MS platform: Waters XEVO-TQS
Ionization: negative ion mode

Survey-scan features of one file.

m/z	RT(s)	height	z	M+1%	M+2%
217.192	10	3.5e6	-	-	-
255.037	10	3.0e6	-	-	-
255.101	10	2.4e6	-	-	-
117.227	12	1.9e6	-	-	-
234.674	12	1.6e6	-	-	-
283.084	14	2.8e6	-	-	-
282.956	14	2.4e6	-	-	-
283.468	14	2.2e6	-	-	-
283.276	16	3.2e6	-	-	-
283.148	16	2.4e6	-	-	-
157.317	16	1.7e6	-	-	-
172.686	18	2.7e6	-	-	-
94.492	18	2.2e6	-	-	-
194.523	18	2.2e6	-	-	-
194.395	18	1.9e6	-	-	-
268.933	18	1.7e6	-	-	-
235.058	18	1.6e6	-	-	-
212.838	20	4.7e6	-	-	-
282.764	22	2.4e6	-	-	-
234.930	22	2.2e6	-	-	-
156.676	22	1.6e6	-	-	-
212.710	24	5.8e6	-	-	-
155.203	24	1.7e6	-	-	-
255.229	27	3.9e6	-	-	-
95.068	27	2.0e6	-	-	-
172.622	29	2.9e6	-	-	-
172.942	29	2.5e6	-	-	-
282.892	29	2.3e6	-	-	-
217.256	29	2.2e6	-	-	-
272.775	29	2.2e6	-	-	-
169.292	31	9.9e6	-	-	-
173.070	31	2.6e6	-	-	-
212.902	33	4.4e6	-	-	-
116.523	33	2.5e6	-	-	-
194.971	33	2.2e6	-	-	-
169.740	33	1.9e6	-	-	-
174.991	33	1.7e6	-	-	-
212.838	35	5.9e6	-	-	-
116.971	39	3.4e6	-	-	-
268.805	39	2.0e6	-	-	-
282.956	43	2.1e6	-	-	-
272.519	43	1.9e6	-	-	-
217.320	43	1.6e6	-	-	-
168.395	45	4.0e6	-	-	-
217.064	45	3.7e6	-	-	-
217.000	45	3.1e6	-	-	-
292.753	45	2.0e6	-	-	-
198.878	45	1.8e6	-	-	-
283.596	45	1.8e6	-	-	-
216.488	45	1.7e6	-	-	-
173.006	47	3.5e6	-	-	-
217.192	47	2.4e6	-	-	-
218.985	47	2.3e6	-	-	-
216.936	47	1.8e6	-	-	-
117.163	49	2.4e6	-	-	-
141.307	49	1.7e6	-	-	-
168.908	51	1.5e7	-	-	-
168.972	51	1.3e7	-	-	-
94.748	51	2.0e6	-	-	-
155.139	51	1.7e6	-	-	-
168.716	53	1.8e7	-	-	-
168.780	53	1.7e7	-	-	-
168.844	53	1.6e7	-	-	-
94.812	53	2.1e6	-	-	-
234.738	53	1.7e6	-	-	-
212.710	55	5.4e6	-	-	-
212.774	55	5.4e6	-	-	-
255.037	55	3.4e6	-	-	-
212.454	55	3.1e6	-	-	-
219.498	57	2.3e6	-	-	-
168.588	59	1.1e7	-	-	-
168.460	59	8.8e6	-	-	-
183.124	59	1.6e6	-	-	-
212.902	61	5.7e6	-	-	-
213.158	61	4.4e6	-	-	-
172.750	61	3.7e6	-	-	-
173.134	61	3.0e6	-	-	-
154.563	61	2.5e6	-	-	-
140.666	61	2.4e6	-	-	-
213.094	63	5.8e6	-	-	-
212.838	63	4.9e6	-	-	-
169.420	63	4.4e6	-	-	-
169.356	63	4.0e6	-	-	-
172.558	63	3.0e6	-	-	-
172.878	65	3.0e6	-	-	-
195.099	65	2.6e6	-	-	-
194.843	65	2.6e6	-	-	-
254.973	67	2.8e6	-	-	-
217.000	67	2.8e6	-	-	-
219.434	69	2.2e6	-	-	-
212.390	69	1.6e6	-	-	-
216.744	71	2.8e6	-	-	-
195.164	71	1.9e6	-	-	-
194.715	75	3.5e6	-	-	-
194.651	75	3.2e6	-	-	-
217.128	75	3.2e6	-	-	-
155.075	75	2.1e6	-	-	-
232.625	75	1.8e6	-	-	-
183.188	80	2.5e6	-	-	-
182.996	80	2.1e6	-	-	-
163.016	80	1.7e6	-	-	-
182.804	82	2.0e6	-	-	-
232.945	82	1.7e6	-	-	-
62.021	82	1.7e6	-	-	-
182.548	82	1.7e6	-	-	-
173.262	84	3.0e6	-	-	-
234.802	84	2.1e6	-	-	-
94.940	84	1.6e6	-	-	-
219.113	86	2.6e6	-	-	-
141.114	88	7.9e6	-	-	-
140.730	88	7.7e6	-	-	-
140.858	88	7.6e6	-	-	-
140.922	88	7.4e6	-	-	-
140.538	88	6.2e6	-	-	-
140.794	88	6.1e6	-	-	-
140.986	88	5.9e6	-	-	-
140.602	88	5.8e6	-	-	-
141.243	88	5.2e6	-	-	-
141.050	88	5.2e6	-	-	-
140.666	88	5.1e6	-	-	-
141.178	88	5.0e6	-	-	-
141.307	88	4.2e6	-	-	-
140.474	88	3.8e6	-	-	-
141.371	88	2.1e6	-	-	-
218.665	92	2.0e6	-	-	-
263.106	94	1.7e6	-	-	-
216.616	98	2.9e6	-	-	-
169.100	100	8.8e6	-	-	-
168.972	100	7.9e6	-	-	-
169.036	100	7.5e6	-	-	-
168.716	100	4.8e6	-	-	-
172.942	100	3.0e6	-	-	-
116.779	100	2.3e6	-	-	-
117.163	100	2.0e6	-	-	-
169.420	100	1.8e6	-	-	-
95.260	102	1.7e6	-	-	-
116.907	102	1.6e6	-	-	-
94.748	104	2.8e6	-	-	-
116.843	104	2.6e6	-	-	-
233.201	104	1.9e6	-	-	-
94.556	104	1.6e6	-	-	-
212.710	106	2.3e6	-	-	-
213.094	106	2.2e6	-	-	-
212.582	106	2.2e6	-	-	-
94.684	106	2.0e6	-	-	-
94.812	106	1.9e6	-	-	-
182.676	106	1.7e6	-	-	-
212.838	108	2.6e6	-	-	-
172.558	110	4.7e6	-	-	-
255.293	110	2.5e6	-	-	-
255.101	110	2.2e6	-	-	-
255.037	110	2.0e6	-	-	-
172.622	112	4.1e6	-	-	-
172.430	112	3.4e6	-	-	-
232.753	112	2.4e6	-	-	-
255.165	112	2.3e6	-	-	-
155.011	114	2.5e6	-	-	-
219.241	116	2.4e6	-	-	-
94.876	116	1.7e6	-	-	-
168.844	118	8.2e6	-	-	-
168.908	118	7.9e6	-	-	-
217.128	120	3.4e6	-	-	-
194.779	122	1.9e6	-	-	-
183.060	122	1.6e6	-	-	-
194.843	122	1.6e6	-	-	-
173.070	126	3.5e6	-	-	-
219.305	126	3.0e6	-	-	-
219.177	126	2.9e6	-	-	-
218.985	126	2.6e6	-	-	-
155.203	126	2.2e6	-	-	-
173.134	128	3.5e6	-	-	-
172.494	128	2.6e6	-	-	-
212.518	128	2.3e6	-	-	-
156.932	128	1.8e6	-	-	-
233.265	128	1.6e6	-	-	-
269.125	131	1.6e6	-	-	-
283.468	133	1.9e6	-	-	-
95.196	133	1.6e6	-	-	-
182.484	133	1.6e6	-	-	-
155.139	135	2.6e6	-	-	-
96.669	135	1.7e6	-	-	-
217.192	137	3.1e6	-	-	-
154.691	137	2.0e6	-	-	-
282.956	137	1.9e6	-	-	-
254.909	139	2.3e6	-	-	-
156.804	139	2.1e6	-	-	-
218.857	139	2.1e6	-	-	-
169.420	139	1.8e6	-	-	-
182.868	141	2.7e6	-	-	-
182.548	141	1.9e6	-	-	-
232.689	141	1.6e6	-	-	-
218.729	143	2.0e6	-	-	-
255.101	145	2.0e6	-	-	-
174.671	149	1.8e6	-	-	-
98.591	149	1.7e6	-	-	-
216.488	149	1.6e6	-	-	-
216.552	151	3.0e6	-	-	-
234.738	151	2.1e6	-	-	-
234.866	151	2.0e6	-	-	-
213.030	153	2.9e6	-	-	-
